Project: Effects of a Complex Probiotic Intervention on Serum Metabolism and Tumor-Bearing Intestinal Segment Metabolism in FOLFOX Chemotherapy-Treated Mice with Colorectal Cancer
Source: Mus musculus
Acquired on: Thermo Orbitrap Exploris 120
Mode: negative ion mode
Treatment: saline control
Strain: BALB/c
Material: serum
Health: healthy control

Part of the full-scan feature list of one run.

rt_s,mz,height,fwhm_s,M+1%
28,178.843,8.3e5,3,-
28,140.919,8.1e5,3,-
28,286.958,7.3e5,4,-
28,153.019,6.9e5,5,-
28,233.931,6.5e5,3,-
28,162.840,6.5e5,3,-
28,737.556,6.1e5,3,-
28,641.392,5.9e5,3,-
28,639.379,5.8e5,3,-
28,581.321,5.7e5,3,-
28,862.479,5.0e5,4,-
28,888.507,4.9e5,5,46
28,583.315,4.7e5,3,-
28,868.522,4.5e5,4,-
28,557.299,3.1e5,3,-
28,231.933,2.9e5,3,-
28,141.091,2.8e5,3,-
28,889.576,2.1e5,3,-
29,725.554,1.9e6,3,47
29,864.507,1.9e6,5,37
29,838.476,1.7e6,5,39
29,180.826,1.5e6,3,-
29,184.822,1.4e6,3,-
29,160.842,1.3e6,3,-
29,711.538,1.2e6,3,41
29,101.060,1.1e6,5,-
29,198.798,1.0e6,3,-
29,959.608,1.0e6,3,51
29,987.639,1.0e6,4,82
29,174.055,9.9e5,3,-
29,697.522,9.6e5,3,-
29,242.048,9.2e5,3,-
29,180.841,9.0e5,4,-
29,840.492,7.6e5,5,47
29,158.844,7.3e5,3,-
29,284.053,6.6e5,4,-
29,140.986,6.3e5,5,-
29,709.524,6.2e5,3,-
29,961.622,5.7e5,4,59
29,224.032,5.5e5,4,-
29,196.800,5.3e5,3,-
29,200.796,5.2e5,3,-
29,151.947,5.2e5,21,-
29,860.479,3.9e5,3,-
29,695.508,3.7e5,3,-
29,894.594,3.6e5,3,-
29,723.542,3.5e5,3,-
29,904.613,3.4e5,3,-
29,946.432,2.6e5,3,-
29,375.603,2.5e5,3,-
29,555.303,2.4e5,3,-
29,983.610,2.1e5,3,-
30,551.302,1.4e6,3,-
30,273.974,5.8e5,5,-
30,243.043,5.8e5,4,-
30,271.976,5.4e5,5,-
30,197.042,5.2e5,3,-
30,248.092,5.2e5,3,-
30,530.427,4.6e5,6,-
30,433.140,4.0e5,3,-
30,766.505,2.8e5,6,-
30,237.112,2.5e5,5,-
30,871.687,1.6e6,8,61
30,311.221,1.6e6,9,-
30,423.237,1.6e6,3,-
30,869.671,8.1e5,7,51
30,172.957,7.3e5,9,-
30,393.299,6.5e5,4,-
30,258.963,6.0e5,4,-
30,451.377,5.9e5,11,-
30,210.007,5.4e5,4,-
30,527.408,5.0e5,4,-
30,900.630,4.5e5,4,-
30,363.216,4.3e5,3,-
30,376.066,3.7e5,4,-
30,553.288,3.6e5,4,-
30,789.608,3.4e5,8,-
30,222.764,3.3e5,6,-
30,165.894,3.0e5,4,-
30,874.609,2.6e5,3,-
30,208.064,2.6e5,5,-
30,163.896,2.4e5,4,-
30,451.341,2.2e5,4,-
30,224.762,2.1e5,5,-
31,496.271,9.9e5,5,47
31,155.001,9.6e5,19,-
31,474.365,7.0e5,5,-
31,256.965,5.8e5,4,-
31,872.592,5.0e5,5,-
31,125.035,5.0e5,3,-
31,431.315,3.5e5,3,-
31,228.953,3.3e5,3,-
31,169.849,3.2e5,6,-
31,249.148,2.6e5,3,-
32,315.253,1.9e6,3,-
32,819.550,9.6e5,8,-
32,714.549,7.1e5,2,-
32,207.050,6.1e5,5,-
32,178.050,4.0e5,5,-
32,342.173,3.9e5,3,-
